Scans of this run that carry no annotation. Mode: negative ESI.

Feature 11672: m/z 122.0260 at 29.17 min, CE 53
Large (> 50 %): 61.988 | Medium (15–50 %): 66.336, 104.902, 56.388, 54.668, 61.505

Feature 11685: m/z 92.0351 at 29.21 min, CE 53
Large (> 50 %): 92.035 | Medium (15–50 %): 69.469, 67.594, 88.444, 72.493, 69.391, 51.211, 54.679

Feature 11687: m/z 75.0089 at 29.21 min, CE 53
Large (> 50 %): 75.009 | Medium (15–50 %): 59.679

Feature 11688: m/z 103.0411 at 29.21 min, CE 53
Large (> 50 %): 103.041, 98.324, 70.744, 60.959 | Medium (15–50 %): 63.410

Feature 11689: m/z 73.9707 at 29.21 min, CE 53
Large (> 50 %): 51.262, 51.654

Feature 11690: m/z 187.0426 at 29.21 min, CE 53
Large (> 50 %): 115.023, 70.072, 115.859, 129.212

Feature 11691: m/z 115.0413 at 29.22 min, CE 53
Large (> 50 %): 85.585, 97.316, 83.500, 63.197, 53.716, 53.343

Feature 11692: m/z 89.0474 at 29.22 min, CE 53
Large (> 50 %): 71.014, 87.010

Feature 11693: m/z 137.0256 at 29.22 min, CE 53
Large (> 50 %): 93.036 | Medium (15–50 %): 95.166, 117.102, 127.498, 112.221, 68.364, 79.808, 101.164, 53.536

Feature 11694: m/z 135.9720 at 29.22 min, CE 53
Large (> 50 %): 104.481, 110.414, 126.442, 72.761, 71.123, 55.169

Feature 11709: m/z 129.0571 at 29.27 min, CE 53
Large (> 50 %): 78.797, 62.422, 53.987

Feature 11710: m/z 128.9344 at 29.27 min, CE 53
Large (> 50 %): 91.977, 91.545, 65.641, 85.404, 68.752, 52.122

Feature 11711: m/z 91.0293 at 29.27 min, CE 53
Large (> 50 %): 51.212, 57.957, 62.101, 70.650, 60.197, 60.939

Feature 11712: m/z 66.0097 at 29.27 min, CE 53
Large (> 50 %): 66.010 | Small (≤ 15 %): 64.344, 54.387, 54.828, 56.744, 50.756

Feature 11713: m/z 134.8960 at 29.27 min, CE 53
Large (> 50 %): 123.287, 82.712, 96.858, 107.268, 69.977, 92.916, 50.426

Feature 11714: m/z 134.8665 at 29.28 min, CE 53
Large (> 50 %): 119.275, 85.904, 83.671, 72.407, 67.090, 100.480, 74.166, 65.749, 59.511

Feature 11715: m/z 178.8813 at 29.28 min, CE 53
Large (> 50 %): 57.975 | Medium (15–50 %): 82.500, 166.038, 129.080, 102.591, 76.489, 73.543, 60.122

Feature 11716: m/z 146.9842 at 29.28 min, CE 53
Large (> 50 %): 61.988 | Small (≤ 15 %): 57.534, 98.854, 66.113, 54.005

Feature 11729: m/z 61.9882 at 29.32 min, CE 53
Large (> 50 %): 61.988

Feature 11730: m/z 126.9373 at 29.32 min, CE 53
Large (> 50 %): 110.118, 85.549, 56.910, 54.182

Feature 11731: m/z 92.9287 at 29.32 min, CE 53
Large (> 50 %): 77.138, 92.929, 65.015, 61.018

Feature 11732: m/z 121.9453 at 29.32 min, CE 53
Large (> 50 %): 61.988 | Medium (15–50 %): 60.599, 63.412 | Small (≤ 15 %): 54.057, 51.944

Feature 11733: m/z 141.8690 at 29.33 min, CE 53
Large (> 50 %): 87.850, 51.306, 67.013, 90.423

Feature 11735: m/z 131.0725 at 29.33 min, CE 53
Large (> 50 %): 102.850, 79.002, 68.093, 50.407, 65.344

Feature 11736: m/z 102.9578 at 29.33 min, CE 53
Large (> 50 %): 81.166, 62.143, 81.485, 54.874, 77.269, 66.463

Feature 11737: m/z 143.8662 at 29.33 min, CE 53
Large (> 50 %): 104.644, 115.740, 78.445, 54.206, 62.384, 53.604, 53.112

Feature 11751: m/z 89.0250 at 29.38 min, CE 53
Large (> 50 %): 89.025 | Small (≤ 15 %): 71.014, 87.009

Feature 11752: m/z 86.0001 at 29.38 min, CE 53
Large (> 50 %): 86.000 | Medium (15–50 %): 82.366, 62.450, 50.359

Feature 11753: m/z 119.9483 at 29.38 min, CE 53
Large (> 50 %): 61.988 | Small (≤ 15 %): 72.378, 57.536, 89.682

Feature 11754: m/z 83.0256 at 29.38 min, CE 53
Large (> 50 %): 83.025 | Medium (15–50 %): 61.905, 73.596, 70.349, 58.139, 55.506, 50.961, 57.103

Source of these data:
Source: Rattus norvegicus
Acquired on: Thermo Q Exactive Orbitrap
Study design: Untargeted serum metabolomics of rats tested the effect of chronic social isolation, a depression model, and of chronic fluoxetine treatment. Group-housed control and isolated rats received fluoxetine or saline vehicle for 3 weeks.
Material: serum
Time: 3 weeks treatment
Health: control (group housed)
Treatment: vehicle (saline)
Sample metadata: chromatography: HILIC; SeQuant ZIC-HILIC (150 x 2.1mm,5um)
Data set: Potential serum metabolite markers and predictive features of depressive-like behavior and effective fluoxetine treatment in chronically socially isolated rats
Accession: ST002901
